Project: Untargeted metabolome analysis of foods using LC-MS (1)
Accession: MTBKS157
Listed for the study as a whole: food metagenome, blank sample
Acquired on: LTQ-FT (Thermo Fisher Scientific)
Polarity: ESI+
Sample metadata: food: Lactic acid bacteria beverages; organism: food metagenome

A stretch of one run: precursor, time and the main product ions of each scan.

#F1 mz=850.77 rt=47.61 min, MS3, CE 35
m/z	I
324.3497	3
337.2677	3
343.2149	2
408.7982	3
436.3089	19
521.3786	6
549.5580	26
550.2949	2
559.7462	4
563.3425	5
601.8558	6
606.5627	23
607.6691	2
615.7441	4
616.5295	4
622.4999	3
630.3018	2
631.1066	10
672.6775	4
679.0852	11
721.9998	15
731.2713	8
735.6558	100
736.6000	7
737.9539	6
742.5876	6
770.6234	16
778.1289	7
778.8143	2
783.6819	2
792.1292	82
792.7589	49
795.0790	5
801.0711	15
841.7214	38

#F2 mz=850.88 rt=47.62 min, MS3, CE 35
m/z	I
240.1270	3
324.0652	2
337.2188	3
408.6730	2
436.2925	7
437.2452	5
441.2571	2
549.4138	18
574.0827	3
602.6049	2
606.2117	10
606.8414	8
616.3230	2
630.9191	10
633.3714	2
655.9146	3
678.9026	10
685.3740	2
712.6200	3
719.5405	5
721.5020	9
735.6974	62
736.7149	8
744.4738	3
774.6568	3
778.4055	7
792.3325	100
801.1841	17
802.5735	6
824.7964	3
841.8303	37
842.5866	10

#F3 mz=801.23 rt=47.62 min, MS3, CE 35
m/z	I
302.1797	8
310.1489	8
394.4672	12
410.0686	6
437.1431	19
512.4097	8
518.0773	8
568.3751	17
581.6203	10
622.1553	16
625.3881	13
635.2302	9
638.6539	5
646.6463	15
651.0831	50
653.6542	17
671.5043	12
672.8619	77
680.3936	13
681.4257	12
695.7921	21
703.0679	14
724.2742	14
725.2092	13
736.4086	25
737.2028	26
743.8810	35
744.8439	71
746.0578	36
751.6509	6
778.3903	17
781.4583	19
783.7432	18
787.3179	100
788.4722	7
792.1298	40

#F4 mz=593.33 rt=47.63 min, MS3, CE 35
m/z	I
335.2921	3
339.2744	5
344.2770	4
398.1755	2
407.4204	2
445.3588	2
462.3091	5
463.9470	5
470.3359	29
479.7175	2
483.4065	6
484.6321	7
491.5254	4
496.3553	9
502.6125	3
504.8431	13
510.3372	3
515.2363	3
519.0921	7
519.9002	27
522.9146	3
527.9053	100
529.3258	9
530.2307	3
536.8600	67
537.7620	5
544.9203	6
555.4235	62
558.0950	5
561.8759	4
570.7357	18
575.7440	15
579.3871	72
581.9073	3
584.4240	46

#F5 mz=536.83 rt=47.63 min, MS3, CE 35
m/z	I
183.1529	3
212.6392	2
219.2848	2
272.5173	6
344.1539	3
406.8629	6
413.7377	5
416.1416	11
448.4553	15
458.9150	11
462.7649	9
463.3760	3
466.4849	2
471.4180	100
472.2739	8
473.0634	14
480.3340	35
481.4196	4
498.9599	58
501.0430	4
506.5674	5
514.1438	13
522.8591	86
523.6196	3
528.0084	61

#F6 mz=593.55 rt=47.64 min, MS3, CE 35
m/z	I
211.0252	2
331.8564	2
339.1791	7
410.1805	5
462.2500	2
470.4752	12
471.3761	4
473.0439	9
480.2315	4
484.4203	2
497.2064	5
504.8780	17
505.5290	4
510.4007	12
516.0087	2
518.8506	16
519.9443	25
528.1495	100
529.2891	5
529.8980	5
530.6241	3
534.9557	2
536.2414	9
536.9025	57
537.5118	15
545.4035	4
549.2733	3
555.5217	70
557.6556	3
561.1133	2
570.7342	13
571.4360	6
575.6179	16
579.3196	61
580.0212	31
584.5639	49

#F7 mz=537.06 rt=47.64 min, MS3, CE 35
m/z	I
191.0504	4
210.9287	4
219.0315	7
236.0485	6
246.6318	2
263.1356	2
288.3036	8
384.1688	6
403.6135	6
407.2075	8
413.7475	12
416.3446	21
422.5778	3
431.8852	8
437.5648	6
439.7060	4
448.3438	28
448.9517	16
450.8644	5
454.0034	6
457.4578	5
458.8559	2
462.6343	8
463.7939	9
466.7825	14
471.7217	100
472.7071	15
474.4280	3
480.6784	40
499.2932	76
501.5381	12
514.2559	19
515.0513	10
523.0217	38
527.9916	64
532.8696	11

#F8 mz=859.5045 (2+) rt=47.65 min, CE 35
m/z	I
437.1805	8
441.3793	8
549.4025	5
550.2603	9
567.3524	13
607.1560	6
615.8010	8
624.4339	9
672.5427	15
721.7012	5
730.9912	78
731.7116	8
735.7493	35
742.4877	13
744.5219	44
787.0255	6
792.2523	36
801.1230	100
803.5657	7
820.5975	5
841.8621	15
850.5457	80
851.2759	5
898.7709	19
921.7112	5
959.6526	9
976.6309	9
1034.6880	6
1094.7842	31
1151.8351	62
1260.2126	15
1260.8356	34
1264.8833	16
1277.7321	32
1460.8584	19
1470.8788	30

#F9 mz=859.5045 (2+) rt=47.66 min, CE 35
m/z	I
437.1630	6
441.3655	8
550.3101	7
567.3669	8
607.4480	5
616.1226	6
633.0458	5
672.5281	10
679.3394	6
731.2343	72
735.8568	14
736.5505	6
742.4351	9
744.6528	34
787.4559	5
792.5195	30
801.2783	85
841.9853	10
850.8300	100
898.6429	14
959.5862	6
976.6557	9
1034.7855	6
1094.7964	21
1095.7705	10
1151.7861	40
1152.7544	20
1260.7662	24
1261.8290	13
1264.9033	9
1277.7676	16
1278.8813	12
1460.9727	11
1461.9288	6
1470.8585	14
1471.9247	9

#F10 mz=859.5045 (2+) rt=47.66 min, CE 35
m/z	I
437.1625	8
441.3420	11
550.2653	9
567.3123	9
607.3973	7
633.0022	6
672.7583	8
730.9703	36
731.6485	43
735.8276	14
736.4935	13
742.4426	11
744.4576	17
745.1682	15
792.5457	32
801.2652	84
802.1020	18
803.0535	5
850.9315	100
851.7009	10
898.6512	14
899.7144	7
959.6158	6
976.5598	7
977.7075	6
1094.7767	16
1095.7358	10
1151.8083	35
1152.7308	23
1260.7758	27
1261.8055	16
1265.0063	9
1277.7095	18
1278.7922	10
1460.9569	9
1470.8312	13

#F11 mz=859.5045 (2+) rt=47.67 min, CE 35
m/z	I
437.1828	9
441.3780	7
550.3220	7
567.3332	7
616.1077	7
673.1894	10
731.5180	68
732.2293	22
736.2814	20
737.2253	8
744.9283	36
745.6765	20
792.5318	10
793.1843	20
801.5514	87
802.2475	34
842.2398	9
851.0984	100
851.7535	49
898.6923	11
899.6795	9
1094.7585	10
1095.6924	18
1151.8323	20
1152.8125	41
1153.8053	15
1260.7188	15
1261.7638	35
1262.7211	8
1265.8904	11
1277.7305	8
1278.8098	22
1461.9808	16
1462.9747	7
1471.8287	21
1472.8507	7

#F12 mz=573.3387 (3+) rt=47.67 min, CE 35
m/z	I
441.3892	3
496.6788	12
524.9914	4
528.4728	6
534.4780	100
535.8413	3
561.4466	3
639.6660	12
735.8451	5
744.6297	82
792.3959	5
801.1689	58

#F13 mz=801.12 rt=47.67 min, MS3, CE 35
m/z	I
376.4166	14
410.3008	16
450.3823	9
452.3062	9
503.9666	9
512.6573	10
523.5841	12
534.6450	11
552.4283	10
581.4816	18
616.0258	13
623.5859	12
635.2183	14
637.7270	9
642.0751	13
646.4698	14
663.1188	10
672.5483	46
676.6887	18
678.5742	13
703.0440	36
711.5644	20
719.4974	19
721.6904	9
727.4082	41
729.8417	10
736.0023	14
744.5126	100
751.5581	13
752.3568	18
776.8345	22
779.1265	17
781.4809	17
787.0928	72
791.8380	24
792.7354	15

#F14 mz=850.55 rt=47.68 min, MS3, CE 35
m/z	I
240.1490	3
286.8309	3
324.1303	4
337.4229	3
408.5231	3
436.3284	16
441.4633	5
531.7773	4
549.2988	15
563.3766	5
570.5229	4
606.4186	32
615.8572	5
616.6497	3
630.5422	11
683.5736	4
685.4800	6
721.6833	29
725.4838	8
731.1109	5
733.1531	4
735.5485	68
736.6073	10
742.3082	10
784.8422	3
792.0575	100
792.8585	4
801.2458	19
833.2939	4
841.6166	18

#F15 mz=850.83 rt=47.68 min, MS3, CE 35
m/z	I
408.5952	15
436.2955	24
460.4510	3
517.9541	20
522.3837	5
538.2233	3
543.5016	17
549.4520	18
559.6774	16
568.5102	5
606.3408	49
607.2657	17
616.2759	5
625.7037	2
630.8952	13
672.4817	47
679.1280	46
721.9196	7
727.2819	10
731.3315	10
735.7430	90
736.4542	16
742.6520	5
778.1082	3
783.0868	12
792.0580	100
792.7740	20
793.8398	5
801.6772	8
802.5173	5
803.5446	17
827.6417	7
828.3780	7
833.2391	4
841.5490	70
842.1910	9

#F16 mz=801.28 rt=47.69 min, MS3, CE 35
m/z	I
424.4489	11
452.3511	10
550.5391	9
551.8555	8
554.6236	6
560.6486	8
567.4524	7
581.6125	28
582.5803	11
607.4545	11
615.8344	8
620.4384	7
638.6782	14
640.6286	6
647.0677	8
650.7111	28
672.7065	44
674.5477	8
679.0999	14
682.5612	6
684.4420	10
687.5256	9
703.2916	14
719.5780	17
728.4837	22
730.6483	6
732.4257	8
736.8043	35
737.8939	8
745.3891	10
752.2944	8
770.6949	6
777.9947	24
778.7361	7
787.3582	100
792.1474	9

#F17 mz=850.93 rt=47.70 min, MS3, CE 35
m/z	I
240.1923	4
310.1815	3
336.0547	3
436.3369	7
440.9633	3
521.4997	2
547.9952	3
549.3975	6
550.3423	9
559.9079	3
602.5013	5
606.3470	7
607.3148	8
611.0048	3
615.5578	3
616.6183	6
617.6458	3
630.5666	7
654.4877	3
678.4902	3
679.5024	10
685.4005	3
704.4155	3
721.5948	8
731.0728	4
735.7105	59
744.4433	6
770.0861	3
778.2460	13
779.2950	3
783.1616	4
792.2422	100
793.3076	12
801.9725	5
824.7110	2
841.8325	33

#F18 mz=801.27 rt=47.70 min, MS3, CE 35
m/z	I
296.0047	11
301.8116	10
517.9197	21
523.4760	10
550.5432	12
552.3093	22
566.5194	23
567.4767	19
581.2567	37
615.1076	22
630.7314	20
638.5804	41
650.5798	54
653.4909	11
658.1951	32
672.6003	35
674.9026	17
679.0643	50
687.9162	34
689.0121	20
695.4026	14
703.1223	31
711.6226	10
719.1314	27
720.8106	16
721.9103	32
730.0356	51
736.7138	51
744.8029	100
751.6622	49
753.3571	49
754.5546	19
778.0335	37
783.0372	24
787.2952	85
792.1232	78

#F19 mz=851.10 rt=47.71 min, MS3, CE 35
m/z	I
323.7068	2
408.6014	2
436.3207	5
437.0286	4
549.4218	13
550.3138	6
554.8878	4
606.4316	8
607.0829	5
616.3979	3
630.8455	2
658.9932	3
671.1776	4
673.0165	8
679.2425	7
680.5858	3
721.9819	12
722.7515	3
724.5768	4
727.0887	5
731.3450	11
732.0201	5
736.1550	58
742.3885	4
778.4891	5
792.5746	100
793.6999	3
801.8818	8
803.8915	6
842.3976	18

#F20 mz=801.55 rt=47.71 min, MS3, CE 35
m/z	I
297.8639	7
437.3488	8
478.2208	6
479.7657	11
512.6257	10
544.2880	9
546.0966	10
560.8176	6
566.7446	7
617.4805	11
618.4749	7
626.6796	7
642.5110	9
651.0600	39
654.6934	7
668.4163	12
672.5402	13
673.3995	16
674.7679	21
686.9903	7
703.2426	22
711.7209	11
714.5374	10
724.1818	21
730.6038	18
736.1500	8
737.0428	14
745.3823	22
751.4546	15
754.4566	8
778.7145	20
779.5885	16
783.4933	16
784.2510	12
787.5725	100
792.5390	23

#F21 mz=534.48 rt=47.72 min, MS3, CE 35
m/z	I
452.9578	7
458.9131	20
459.8945	7
461.2872	3
490.8326	12
496.7125	100
518.0682	10

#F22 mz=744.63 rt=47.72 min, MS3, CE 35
m/z	I
310.4462	9
328.6618	12
339.3349	13
353.4756	8
357.4215	7
367.3156	5
381.2487	10
405.3545	5
437.2073	16
518.6993	5
545.5398	8
549.4728	12
559.5676	7
567.2537	5
594.0897	21
605.4460	7
628.2324	5
631.2556	10
637.7910	5
646.5192	11
647.2290	6
654.5356	11
659.4338	8
664.6246	10
667.6346	9
668.5701	11
679.5207	10
680.2635	10
688.0621	16
701.7614	9
711.6292	6
719.5702	20
722.0298	20
723.6953	8
730.5939	100
735.7083	43

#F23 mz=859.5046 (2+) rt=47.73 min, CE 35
m/z	I
437.1536	8
441.3654	8
550.2992	9
567.2806	7
607.2212	7
672.7097	9
679.6618	7
722.2278	7
731.0332	44
731.7160	35
736.1777	18
742.3789	9
743.4116	6
744.6943	35
792.3750	26
793.2040	8
801.2770	84
802.1476	12
850.8785	100
851.7056	12
898.7055	11
976.5915	9
1094.7310	17
1095.8456	9
1151.7855	34
1152.7936	21
1153.7490	7
1260.7705	29
1261.7791	17
1264.8558	8
1277.7798	15
1278.7838	11
1460.9869	10
1461.9667	8
1470.8090	9
1471.8751	9

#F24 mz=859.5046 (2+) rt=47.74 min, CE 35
m/z	I
436.8812	5
550.4109	5
567.3888	6
673.2509	12
731.6488	72
736.2900	18
743.3657	6
744.8754	32
745.5048	11
792.4942	7
793.1740	22
801.4782	49
802.1540	36
842.3210	5
851.2656	100
852.3483	9
899.5950	6
960.6732	5
977.7285	5
1034.6608	5
1094.8662	7
1095.7429	10
1096.7931	5
1151.7747	14
1152.7886	28
1153.7899	12
1260.8375	9
1261.7731	20
1262.7589	7
1265.8657	9
1277.8104	5
1278.7676	18
1279.8334	7
1462.1490	8
1471.8143	12
1472.8501	7

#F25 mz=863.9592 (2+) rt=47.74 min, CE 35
m/z	I
463.2745	4
656.4001	53
689.0343	2
707.3467	31
833.5899	2
843.6129	8
848.1796	3
877.6058	3
922.9919	2
1011.8578	2
1019.9210	6
1020.5585	51
1021.1745	4
1071.5197	90
1072.5814	2
1263.6168	7
1264.6124	36
1283.7920	2
1366.4426	2
1370.6652	9
1427.6766	14
1428.3312	2
1465.8287	3
1482.7512	22
1483.7015	100

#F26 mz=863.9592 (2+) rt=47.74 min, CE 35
m/z	I
255.1552	3
300.0571	3
463.1987	7
655.8604	6
656.5261	52
689.4702	3
707.4411	43
804.5681	3
1019.9666	7
1020.6953	45
1021.7085	5
1071.4885	76
1072.5444	5
1246.7385	2
1264.6467	42
1265.7408	4
1370.7885	7
1427.7574	13
1428.6229	2
1465.7985	2
1483.6516	100
1484.7145	15

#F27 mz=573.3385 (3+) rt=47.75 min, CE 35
m/z	I
231.1251	3
496.5211	5
528.3231	6
534.3769	100
535.1523	4
535.9261	6
536.5972	3
561.3839	5
639.3657	7
735.6234	5
744.5283	95
792.2029	3
801.0545	63

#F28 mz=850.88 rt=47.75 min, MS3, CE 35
m/z	I
339.4225	3
367.5468	3
436.3497	23
472.1071	4
531.0979	3
549.1378	33
559.7729	7
593.8849	5
606.2642	5
616.1514	13
630.4578	15
666.1002	3
671.3906	6
672.9783	4
679.0262	26
680.1871	8
703.5574	4
718.0087	6
721.6596	5
731.1359	12
735.4850	37
736.1587	25
742.5311	3
751.0872	4
764.3642	5
778.1666	6
792.1120	100
792.8009	76
795.3086	2
801.4214	20
802.8283	5
833.2705	6
841.8159	23
842.5715	6

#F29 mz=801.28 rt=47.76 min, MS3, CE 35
m/z	I
355.3431	15
367.2014	14
410.6884	12
484.3208	15
512.3521	16
518.1357	14
553.4086	17
561.0709	19
568.1906	20
581.2536	70
617.7741	28
625.4688	22
626.5367	25
638.5671	21
639.6685	22
646.7643	42
650.6891	81
658.9981	13
671.8224	36
672.6965	33
673.3368	12
679.6959	47
680.5341	31
694.8241	21
703.3550	27
719.6130	45
736.7096	65
737.3911	17
744.6016	100
754.2528	12
776.5649	19
778.4116	55
779.3797	57
782.4484	13
787.3516	98
791.9548	24

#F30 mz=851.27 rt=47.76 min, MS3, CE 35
m/z	I
240.2369	4
436.3212	10
441.1412	4
442.4403	3
517.9993	4
521.2930	5
545.5560	3
549.3349	12
550.1796	4
606.4615	7
607.4422	4
616.1005	6
621.9944	3
625.6780	3
631.4084	6
673.1654	3
679.4850	13
721.7708	3
722.4338	4
731.8478	2
734.7341	2
735.9432	74
736.5677	16
737.1832	2
778.6436	9
779.5855	3
783.1445	5
783.7612	3
792.6706	100
793.8055	5
802.0590	2
803.1526	5
830.6110	3
842.1177	20
842.7228	6

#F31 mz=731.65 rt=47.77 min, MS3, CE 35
m/z	I
310.5544	2
367.2977	5
441.4240	3
442.6028	3
512.0000	3
518.4640	3
560.1506	15
563.3437	4
567.1025	3
574.9056	7
597.5925	3
602.7695	7
607.5833	3
616.3544	57
617.2822	5
633.5837	6
658.6522	6
672.5372	15
673.1921	100
675.8765	4
689.1046	3
704.3266	4
720.7714	5

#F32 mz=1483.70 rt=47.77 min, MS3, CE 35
m/z	I
540.5096	9
707.4658	17
712.3923	62
729.5415	12
740.4279	7
772.5068	40
848.6774	11
851.2356	11
874.6035	17
901.7014	15
908.5557	13
942.7561	10
985.6804	12
1079.6887	11
1165.4681	38
1220.6697	57
1221.5261	63
1239.7041	16
1283.9291	23
1348.7100	29
1390.7961	10
1455.6974	12
1464.6003	100
1465.7013	82

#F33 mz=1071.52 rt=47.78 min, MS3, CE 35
m/z	I
337.4663	7
365.2711	12
370.9971	13
411.6433	5
451.5132	7
528.0881	7
547.5007	23
609.5290	21
646.6421	6
662.5126	25
664.4465	46
682.5983	14
685.5549	26
689.2802	9
694.4415	10
707.6801	31
713.4931	13
766.5640	35
809.1438	59
811.3429	16
827.3916	44
833.7623	7
859.4424	17
871.3622	7
881.9789	7
905.9425	6
908.6271	16
926.8522	10
956.3253	13
974.2842	6
998.7323	15
1025.4501	21
1026.6265	60
1043.3958	52
1044.0177	6
1053.5929	100

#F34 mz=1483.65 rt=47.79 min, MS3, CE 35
m/z	I
414.6000	3
595.1664	4
839.2422	7
863.3793	6
874.2272	8
920.2224	9
975.6367	11
1094.4451	7
1106.5100	4
1239.6533	4
1240.3303	20
1253.6304	7
1360.6548	22
1464.2611	5
1465.6927	100
1466.2985	19

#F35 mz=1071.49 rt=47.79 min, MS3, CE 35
m/z	I
337.2852	9
365.1526	17
416.1434	8
469.4364	5
547.3824	5
562.6105	27
582.3455	13
609.4730	41
616.0463	6
620.6074	14
626.3944	5
646.6763	19
673.4101	9
689.5665	16
707.4603	13
712.7589	8
754.4294	5
775.4512	5
781.1147	15
783.3593	8
789.6278	8
793.4449	10
809.5310	20
825.5208	9
826.6219	5
827.5687	30
861.2694	8
871.5070	16
908.5763	21
929.4562	6
956.7188	6
959.2111	8
972.6104	13
1026.8660	11
1043.6423	63
1053.5695	100

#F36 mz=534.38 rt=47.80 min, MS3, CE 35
m/z	I
168.9580	4
452.9565	9
458.9438	51
459.6471	3
461.4501	6
490.7134	12
496.5767	100
497.9749	6
517.9745	10

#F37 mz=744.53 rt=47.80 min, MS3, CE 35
m/z	I
293.0652	12
310.2537	13
342.4575	20
436.3795	28
468.2076	59
511.9127	40
522.0749	24
525.5325	26
581.9296	25
618.1372	67
622.7761	43
624.8096	15
646.2805	46
667.4750	71
668.7321	17
673.5209	100
688.2717	58
695.1123	16
714.7542	19
722.1062	13
723.5146	66
730.4928	24
735.5945	42

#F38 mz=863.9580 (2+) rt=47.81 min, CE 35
m/z	I
463.2279	11
654.2833	3
656.3110	29
707.4381	33
809.1783	5
819.7507	4
821.7964	3
843.8173	3
923.2307	3
956.9492	5
992.5374	3
993.2774	4
1020.6424	48
1037.4756	2
1071.6265	69
1264.0096	6
1264.7587	26
1370.4264	8
1427.7792	15
1465.9014	6
1482.5834	7
1483.7222	100

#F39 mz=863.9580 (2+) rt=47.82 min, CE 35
m/z	I
244.1677	4
300.2042	2
357.2986	3
463.1791	12
656.3744	67
657.4158	2
689.4449	4
707.3792	50
708.3843	4
791.1987	3
843.4227	2
1002.7007	3
1020.5353	69
1021.5095	4
1071.5316	99
1072.5339	8
1168.2664	2
1264.6007	53
1265.7257	7
1370.3477	5
1370.9659	2
1427.7108	20
1428.8297	2
1465.6837	5
1482.9706	12
1483.7360	100
1484.8909	18

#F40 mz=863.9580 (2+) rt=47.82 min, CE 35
m/z	I
244.0791	4
300.2091	4
418.2526	4
435.2539	3
463.0884	19
464.2001	2
638.3562	3
656.4329	91
657.4672	19
689.0725	3
707.3591	55
708.3824	24
903.9922	2
1020.5843	66
1021.5703	40
1022.7403	3
1045.3988	4
1071.6130	85
1072.5503	69
1073.6880	5
1168.6670	3
1246.7362	5
1247.7681	3
1264.6473	46
1265.6591	34
1266.6886	8
1370.7382	2
1371.7260	6
1427.7216	7
1428.8168	11
1466.2545	7
1466.9983	2
1483.7240	83
1484.8085	100
1485.8885	12
